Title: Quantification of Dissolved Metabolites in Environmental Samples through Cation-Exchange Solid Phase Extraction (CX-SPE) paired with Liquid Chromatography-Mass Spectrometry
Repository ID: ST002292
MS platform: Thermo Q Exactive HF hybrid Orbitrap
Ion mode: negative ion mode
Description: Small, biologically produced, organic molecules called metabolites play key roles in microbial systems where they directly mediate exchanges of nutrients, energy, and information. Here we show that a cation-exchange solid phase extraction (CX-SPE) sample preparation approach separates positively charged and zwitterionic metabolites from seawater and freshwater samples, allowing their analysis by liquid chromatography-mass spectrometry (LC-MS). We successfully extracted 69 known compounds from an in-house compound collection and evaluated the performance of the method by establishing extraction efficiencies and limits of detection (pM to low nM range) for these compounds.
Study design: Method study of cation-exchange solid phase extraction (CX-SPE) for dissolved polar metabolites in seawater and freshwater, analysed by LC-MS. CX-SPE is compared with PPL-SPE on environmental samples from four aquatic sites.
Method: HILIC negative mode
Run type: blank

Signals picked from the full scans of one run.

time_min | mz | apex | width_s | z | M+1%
2.56 | 202.073 | 1.6e5 | 4 | - | -
2.56 | 161.046 | 1.6e5 | 4 | - | -
2.56 | 228.033 | 1.4e5 | 31 | - | -
2.56 | 156.056 | 1.2e5 | 6 | - | -
2.56 | 183.067 | 1.2e5 | 4 | - | -
2.56 | 142.040 | 1.0e5 | 5 | - | -
2.56 | 188.057 | 9.3e4 | 11 | - | -
2.56 | 115.029 | 8.8e4 | 5 | - | -
2.56 | 151.062 | 8.3e4 | 24 | - | -
2.56 | 243.100 | 7.4e4 | 28 | - | -
2.56 | 164.046 | 7.1e4 | 3 | - | -
2.56 | 242.104 | 6.7e4 | 35 | - | -
2.56 | 187.073 | 6.6e4 | 5 | - | -
2.56 | 227.105 | 6.2e4 | 24 | - | -
2.56 | 172.051 | 4.6e4 | 8 | - | -
2.56 | 126.030 | 4.6e4 | 14 | - | -
2.56 | 182.046 | 4.6e4 | 15 | - | -
2.56 | 170.046 | 4.2e4 | 25 | - | -
2.56 | 103.028 | 3.8e4 | 14 | - | -
2.57 | 227.222 | 4.5e4 | 11 | - | -
2.59 | 61.011 | 4.3e4 | 17 | - | -
2.59 | 114.055 | 4.0e4 | 17 | - | -
2.62 | 379.138 | 4.7e4 | 48 | - | -
2.62 | 61.005 | 3.9e4 | 14 | - | -
2.62 | 228.932 | 3.8e4 | 20 | - | -
2.63 | 160.007 | 4.2e4 | 12 | - | -
2.63 | 207.050 | 4.0e4 | 17 | - | -
2.63 | 152.985 | 3.9e4 | 7 | - | -
2.65 | 232.925 | 1.0e5 | 27 | - | -
2.65 | 269.103 | 3.8e4 | 23 | - | -
2.68 | 257.240 | 3.7e4 | 22 | - | -
2.70 | 164.082 | 8.6e4 | 6 | - | -
2.70 | 286.912 | 6.4e4 | 30 | - | -
2.70 | 176.094 | 5.6e4 | 19 | - | -
2.70 | 230.105 | 4.9e4 | 12 | - | -
2.70 | 218.105 | 4.7e4 | 6 | - | -
2.70 | 229.084 | 4.0e4 | 11 | - | -
2.70 | 88.003 | 3.8e4 | 44 | - | -
2.70 | 215.105 | 3.7e4 | 8 | - | -
2.71 | 108.019 | 1.7e5 | 6 | - | -
2.71 | 188.093 | 8.5e4 | 11 | - | -
2.71 | 149.054 | 4.3e4 | 8 | - | -
2.71 | 189.089 | 4.1e4 | 11 | - | -
2.71 | 254.104 | 3.8e4 | 23 | - | -
2.71 | 197.083 | 3.6e4 | 10 | - | -
2.73 | 208.043 | 4.1e4 | 53 | - | -
2.74 | 173.035 | 4.6e4 | 11 | - | -
2.76 | 113.060 | 9.4e4 | 29 | - | -
2.77 | 144.045 | 5.5e4 | 14 | - | -
2.77 | 116.959 | 3.9e4 | 26 | - | -
2.77 | 225.077 | 3.8e4 | 34 | - | -
2.79 | 95.024 | 2.7e5 | 8 | - | -
2.79 | 66.009 | 2.6e5 | 8 | - | -
2.79 | 173.083 | 2.3e5 | 5 | - | -
2.79 | 175.062 | 2.3e5 | 14 | - | -
2.79 | 108.056 | 2.2e5 | 8 | - | -
2.79 | 138.066 | 2.2e5 | 8 | - | -
2.79 | 177.078 | 2.1e5 | 8 | - | -
2.79 | 149.046 | 1.8e5 | 8 | - | -
2.79 | 123.067 | 1.8e5 | 7 | - | -
2.79 | 121.040 | 1.8e5 | 7 | - | -
2.79 | 161.083 | 1.7e5 | 8 | - | -
2.79 | 190.073 | 1.7e5 | 4 | - | -
2.79 | 67.029 | 1.6e5 | 7 | - | -
2.79 | 134.071 | 1.5e5 | 8 | - | -
2.79 | 108.019 | 1.5e5 | 7 | - | -
2.79 | 216.089 | 1.2e5 | 8 | - | -
2.79 | 160.062 | 1.2e5 | 4 | - | -
2.79 | 174.078 | 1.2e5 | 8 | - | -
2.79 | 104.024 | 1.1e5 | 9 | - | -
2.79 | 109.051 | 9.7e4 | 6 | - | -
2.79 | 297.153 | 9.0e4 | 21 | - | -
2.79 | 188.057 | 8.9e4 | 14 | - | -
2.79 | 139.050 | 8.4e4 | 4 | - | -
2.79 | 191.093 | 7.9e4 | 8 | - | -
2.79 | 193.073 | 7.7e4 | 6 | - | -
2.79 | 243.100 | 6.4e4 | 13 | - | -
2.79 | 138.030 | 5.8e4 | 18 | - | -
2.79 | 178.073 | 5.4e4 | 9 | - | -
2.79 | 84.027 | 5.3e4 | 16 | - | -
2.79 | 125.071 | 4.6e4 | 40 | - | -
2.79 | 187.073 | 4.4e4 | 13 | - | -
2.79 | 255.100 | 4.0e4 | 10 | - | -
2.79 | 112.050 | 4.0e4 | 16 | - | -
2.79 | 153.030 | 3.9e4 | 20 | - | -
2.79 | 160.070 | 3.7e4 | 14 | - | -
2.79 | 147.056 | 3.7e4 | 11 | - | -
2.81 | 61.010 | 4.6e4 | 7 | - | -
2.81 | 215.010 | 4.4e4 | 6 | - | -
2.81 | 136.942 | 3.7e4 | 11 | - | -
2.82 | 79.029 | 5.7e4 | 6 | - | -
2.82 | 199.062 | 4.5e4 | 18 | - | -
2.82 | 248.080 | 4.0e4 | 9 | - | -
2.82 | 265.157 | 4.0e4 | 23 | - | -
2.84 | 101.035 | 4.7e4 | 39 | - | -
2.84 | 149.083 | 4.5e4 | 14 | - | -
2.84 | 112.014 | 3.7e4 | 12 | - | -
2.85 | 182.046 | 4.9e4 | 12 | - | -
2.85 | 198.954 | 4.4e4 | 115 | - | -
2.85 | 78.973 | 4.0e4 | 22 | - | -
2.87 | 134.864 | 2.6e5 | 18 | - | -
2.87 | 125.899 | 2.5e5 | 11 | - | -
2.87 | 129.060 | 2.5e5 | 4 | - | -
2.87 | 140.964 | 1.9e5 | 9 | - | -
2.87 | 346.873 | 1.4e5 | 8 | - | -
2.87 | 136.862 | 1.3e5 | 17 | - | -
2.87 | 127.896 | 9.2e4 | 8 | - | -
2.87 | 223.798 | 8.8e4 | 7 | - | -
2.87 | 105.935 | 8.3e4 | 11 | - | -
2.87 | 115.932 | 6.8e4 | 6 | - | -
2.87 | 221.800 | 6.1e4 | 10 | - | -
2.87 | 85.065 | 5.7e4 | 23 | - | -
2.88 | 348.870 | 1.0e5 | 7 | - | -
2.88 | 61.027 | 6.6e4 | 11 | - | -
2.88 | 560.876 | 6.2e4 | 12 | - | -
2.88 | 207.865 | 5.9e4 | 5 | - | -
2.88 | 147.019 | 5.3e4 | 43 | - | -
2.88 | 94.963 | 3.5e4 | 10 | - | -
2.90 | 167.836 | 2.8e5 | 10 | - | -
2.90 | 203.869 | 2.8e5 | 6 | - | -
2.90 | 205.867 | 2.4e5 | 6 | - | -
2.90 | 171.831 | 2.3e5 | 7 | - | -
2.90 | 201.023 | 2.0e5 | 16 | - | -
2.90 | 212.835 | 1.7e5 | 5 | - | -
2.90 | 214.833 | 1.7e5 | 7 | - | -
2.90 | 216.830 | 9.0e4 | 5 | - | -
2.90 | 140.962 | 8.5e4 | 7 | - | -
2.90 | 130.930 | 8.5e4 | 8 | - | -
2.90 | 81.952 | 7.5e4 | 7 | - | -
2.90 | 428.838 | 6.6e4 | 5 | - | -
2.90 | 227.216 | 5.8e4 | 8 | - | -
2.90 | 173.829 | 5.1e4 | 15 | - | -
2.90 | 91.039 | 4.5e4 | 41 | - | -
2.90 | 107.933 | 3.9e4 | 4 | - | -
2.92 | 167.053 | 1.4e5 | 5 | - | -
2.92 | 224.944 | 5.5e4 | 9 | - | -
2.92 | 528.003 | 4.3e4 | 8 | - | -
2.93 | 153.981 | 2.2e5 | 14 | - | -
2.95 | 157.991 | 3.5e4 | 17 | - | -
2.96 | 159.030 | 4.4e4 | 11 | - | -
2.96 | 176.094 | 4.1e4 | 6 | - | -
2.98 | 96.044 | 4.7e4 | 43 | - | -
2.98 | 205.017 | 4.0e4 | 32 | - | -
2.99 | 93.008 | 2.5e5 | 10 | - | -
2.99 | 108.019 | 2.1e5 | 8 | - | -
2.99 | 65.997 | 2.0e5 | 8 | - | -
2.99 | 97.040 | 1.8e5 | 8 | - | -
2.99 | 67.029 | 1.8e5 | 8 | - | -
2.99 | 123.067 | 1.7e5 | 8 | - | -
2.99 | 69.008 | 1.6e5 | 10 | - | -
2.99 | 76.987 | 1.5e5 | 16 | - | -
2.99 | 104.024 | 1.1e5 | 9 | - | -
2.99 | 167.053 | 1.1e5 | 7 | - | -
2.99 | 94.040 | 9.9e4 | 8 | - | -
2.99 | 76.003 | 9.1e4 | 6 | - | -
2.99 | 79.029 | 8.6e4 | 7 | - | -
2.99 | 137.046 | 6.0e4 | 8 | - | -
2.99 | 179.057 | 5.7e4 | 12 | - | -
2.99 | 158.035 | 5.0e4 | 7 | - | -
2.99 | 176.057 | 4.7e4 | 7 | - | -
2.99 | 146.046 | 4.7e4 | 9 | - | -
2.99 | 147.031 | 4.5e4 | 8 | - | -
2.99 | 94.004 | 4.4e4 | 6 | - | -
2.99 | 115.014 | 4.0e4 | 12 | - | -
3.02 | 135.067 | 1.8e5 | 8 | - | -
3.02 | 108.039 | 6.4e4 | 13 | - | -
3.02 | 237.090 | 4.3e4 | 25 | - | -
3.02 | 183.004 | 3.7e4 | 11 | - | -
3.02 | 61.010 | 3.6e4 | 9 | - | -
3.04 | 227.209 | 4.7e4 | 6 | - | -
3.06 | 61.002 | 9.0e4 | 16 | - | -
3.06 | 257.240 | 4.6e4 | 12 | - | -
3.06 | 136.942 | 3.6e4 | 17 | - | -
3.09 | 215.002 | 7.1e4 | 8 | - | -
3.13 | 164.986 | 1.1e5 | 13 | - | -
3.13 | 169.052 | 8.6e4 | 23 | - | -
3.15 | 229.018 | 7.8e4 | 20 | - | -
3.15 | 241.218 | 4.4e4 | 61 | - | -
3.17 | 167.053 | 1.4e5 | 7 | - | -
3.17 | 250.145 | 4.0e4 | 34 | - | -
3.17 | 241.084 | 4.0e4 | 19 | - | -
3.17 | 239.093 | 3.8e4 | 5 | - | -
3.17 | 154.050 | 3.8e4 | 7 | - | -
3.18 | 128.054 | 1.3e5 | 12 | - | -
3.18 | 130.057 | 6.8e4 | 11 | - | -
3.18 | 114.068 | 5.9e4 | 25 | - | -
3.18 | 88.003 | 5.3e4 | 17 | - | -
3.20 | 210.059 | 2.4e5 | 26 | - | -
3.20 | 196.025 | 6.9e4 | 22 | - | -
3.20 | 185.154 | 3.8e4 | 60 | - | -
3.21 | 126.952 | 1.5e5 | 8 | - | -
3.21 | 156.056 | 1.0e5 | 19 | - | -
3.21 | 174.067 | 8.1e4 | 8 | - | -
3.21 | 230.105 | 6.6e4 | 44 | - | -
3.21 | 93.019 | 5.8e4 | 9 | - | -
3.21 | 78.973 | 5.0e4 | 8 | - | -
3.21 | 225.077 | 4.7e4 | 9 | - | -
3.21 | 91.039 | 4.5e4 | 90 | - | -
3.21 | 257.116 | 3.9e4 | 10 | - | -
3.21 | 227.057 | 3.6e4 | 8 | - | -
